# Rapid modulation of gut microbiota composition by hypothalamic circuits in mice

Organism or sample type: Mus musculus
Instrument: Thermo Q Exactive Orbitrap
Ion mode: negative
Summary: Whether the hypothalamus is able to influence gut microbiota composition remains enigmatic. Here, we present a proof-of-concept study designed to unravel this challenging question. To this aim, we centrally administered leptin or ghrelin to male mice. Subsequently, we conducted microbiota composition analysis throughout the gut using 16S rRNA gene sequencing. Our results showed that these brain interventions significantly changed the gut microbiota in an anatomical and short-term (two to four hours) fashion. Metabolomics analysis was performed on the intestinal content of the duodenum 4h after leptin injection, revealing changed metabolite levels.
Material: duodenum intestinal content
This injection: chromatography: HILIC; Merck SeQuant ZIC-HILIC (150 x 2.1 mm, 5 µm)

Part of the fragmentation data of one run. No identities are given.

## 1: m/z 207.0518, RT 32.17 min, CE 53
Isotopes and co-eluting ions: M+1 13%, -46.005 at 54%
m/z	Abund
61.9884	10000
91.9891	4070
91.9942	3018
73.1013	2415
100.9427	2336
101.9009	2262

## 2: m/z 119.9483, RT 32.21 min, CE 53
m/z	Abund
61.9883	10000

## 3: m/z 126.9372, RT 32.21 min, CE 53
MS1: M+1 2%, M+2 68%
m/z	Abund
82.9467	10000
107.7444	1080
111.5262	853
95.2106	828
59.4997	731

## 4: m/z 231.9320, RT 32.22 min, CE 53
m/z	Abund
61.9885	10000
99.9268	1921
212.9947	727
66.9124	625
67.9704	618
92.8884	612
115.9224	609
62.9878	585
83.0041	571

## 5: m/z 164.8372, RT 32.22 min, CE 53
m/z	Abund
61.9884	10000
164.8383	6680
91.9894	5659
148.9425	5439
131.0165	4209
130.0767	4102
52.0070	3533

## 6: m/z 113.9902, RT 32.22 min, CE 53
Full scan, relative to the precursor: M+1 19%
m/z	Abund
68.9958	10000
69.9992	9497
79.3770	3552
62.3186	3452
101.0134	3396
61.6132	3323
59.4589	3066

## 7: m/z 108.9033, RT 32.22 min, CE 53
m/z	Abund
91.9921	10000
97.4801	6177
50.2730	5889
68.5365	5723
86.4116	5723
55.5409	5718
82.5863	5708
78.1204	5571
57.9442	5474

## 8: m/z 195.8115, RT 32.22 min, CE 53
m/z	Abund
160.8430	10000
61.9885	3237
138.8666	3105
102.0287	2888

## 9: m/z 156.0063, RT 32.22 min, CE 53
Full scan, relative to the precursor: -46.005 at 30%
m/z	Abund
53.4383	10000
91.9905	9404
94.5772	8716
128.1498	8423
102.5360	8359
83.1249	8252
72.8715	7817
83.6018	7773
83.4205	7671
63.8168	7578
138.4095	7568
67.3578	7524
56.2434	7480
86.9013	7271

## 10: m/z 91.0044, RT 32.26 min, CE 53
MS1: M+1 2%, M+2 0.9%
m/z	Abund
86.3711	10000
86.5313	8784
70.1049	8623

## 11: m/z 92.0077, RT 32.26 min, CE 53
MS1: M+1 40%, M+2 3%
m/z	Abund
74.3739	10000
52.4498	9658
60.2407	9552
60.5894	9048
53.3725	8592
73.0975	8381

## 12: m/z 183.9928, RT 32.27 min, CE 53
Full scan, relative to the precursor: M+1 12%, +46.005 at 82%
m/z	Abund
68.9959	10000
69.9993	5254
113.9904	1863
112.9873	659

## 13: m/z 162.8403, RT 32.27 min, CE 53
m/z	Abund
61.9883	10000
162.8406	1326

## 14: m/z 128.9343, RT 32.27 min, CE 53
m/z	Abund
84.9440	10000
112.8453	1545
85.0301	1517

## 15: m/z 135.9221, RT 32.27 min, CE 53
m/z	Abund
61.9884	10000
113.8902	577
95.9983	552
66.0817	488

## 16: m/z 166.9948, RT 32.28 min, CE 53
m/z	Abund
68.9958	10000
91.9912	1860
163.9320	1704
61.2983	1615
60.3598	1580
126.2619	1525

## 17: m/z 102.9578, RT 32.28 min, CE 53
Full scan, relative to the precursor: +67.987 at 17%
m/z	Abund
61.9885	10000
91.9916	4272
83.7482	3833
75.2678	3647
87.7863	3608
61.2858	3506
50.1422	2991
52.7276	2964
61.9042	2917
54.4274	2496

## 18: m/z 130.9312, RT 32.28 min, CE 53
m/z	Abund
86.9405	10000
90.8456	7993
75.0909	7617
55.0207	6382

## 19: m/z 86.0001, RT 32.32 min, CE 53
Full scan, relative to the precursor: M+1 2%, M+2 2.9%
m/z	Abund
86.0002	10000
83.7455	629
73.9395	581
75.9399	563
67.4868	556

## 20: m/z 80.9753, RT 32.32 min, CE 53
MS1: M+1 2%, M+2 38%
m/z	Abund
59.7698	10000
62.0525	8267
63.2563	7671

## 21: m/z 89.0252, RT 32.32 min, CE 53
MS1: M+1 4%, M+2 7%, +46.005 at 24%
m/z	Abund
89.0251	10000
85.8434	859

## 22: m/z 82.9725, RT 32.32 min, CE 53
m/z	Abund
74.7275	10000
72.5148	9542
73.0645	8993
54.2159	7869

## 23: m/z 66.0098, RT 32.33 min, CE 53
m/z	Abund
66.0098	10000
55.3633	115
53.0423	109
51.3383	108
54.8874	106
50.4559	105

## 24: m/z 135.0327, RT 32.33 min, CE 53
m/z	Abund
92.0262	10000
135.0326	7081
91.9926	5861
65.0147	5449
99.9267	2848

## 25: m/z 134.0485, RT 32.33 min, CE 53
m/z	Abund
134.0488	10000
89.9255	3535
78.1714	3313
92.0753	2966
51.2777	2920
61.8599	2883
53.0944	2512

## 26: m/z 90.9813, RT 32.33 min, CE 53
m/z	Abund
67.9940	10000
56.2768	9966
51.5564	8828
65.0323	8193

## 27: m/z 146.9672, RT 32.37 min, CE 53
m/z	Abund
61.9884	10000

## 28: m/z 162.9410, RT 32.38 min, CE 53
m/z	Abund
61.9883	10000

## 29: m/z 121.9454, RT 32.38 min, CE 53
m/z	Abund
61.9884	10000

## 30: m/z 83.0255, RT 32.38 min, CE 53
m/z	Abund
83.0256	10000
55.9228	773

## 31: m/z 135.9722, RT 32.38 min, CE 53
m/z	Abund
61.9883	10000
135.9724	2279
91.9911	828
73.8961	515
54.9055	455

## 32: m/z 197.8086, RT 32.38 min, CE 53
m/z	Abund
162.8403	10000
61.9886	9985
68.9962	5239
122.9995	4402
197.8107	4319

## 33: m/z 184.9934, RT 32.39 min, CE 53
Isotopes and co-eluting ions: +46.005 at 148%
m/z	Abund
68.9959	10000
114.9913	2991
91.9917	2622
63.5450	1467

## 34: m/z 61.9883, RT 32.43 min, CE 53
m/z	Abund
61.9883	10000

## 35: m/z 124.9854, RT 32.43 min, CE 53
m/z	Abund
61.9884	10000
96.9613	917
88.6425	320

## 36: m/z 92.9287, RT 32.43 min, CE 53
m/z	Abund
92.9288	10000
65.0146	9159
65.9986	4174
64.0069	2744

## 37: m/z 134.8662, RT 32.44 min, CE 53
m/z	Abund
134.8669	10000
92.0264	3159
65.0147	1132
99.9272	999
91.9921	975

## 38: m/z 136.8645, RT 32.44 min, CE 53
m/z	Abund
136.8641	10000
65.9986	3889
91.9894	3547
91.9945	2466
115.0417	1964
62.9683	1797
79.9576	1777

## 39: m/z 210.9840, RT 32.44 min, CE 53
m/z	Abund
91.9927	10000
68.9958	9424
123.8125	6768
64.3485	6338
95.8745	6279
105.8301	6094
128.5288	5493
62.2690	4885

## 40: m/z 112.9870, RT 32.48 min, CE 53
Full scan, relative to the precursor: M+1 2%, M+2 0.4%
m/z	Abund
68.9958	10000
112.9871	302
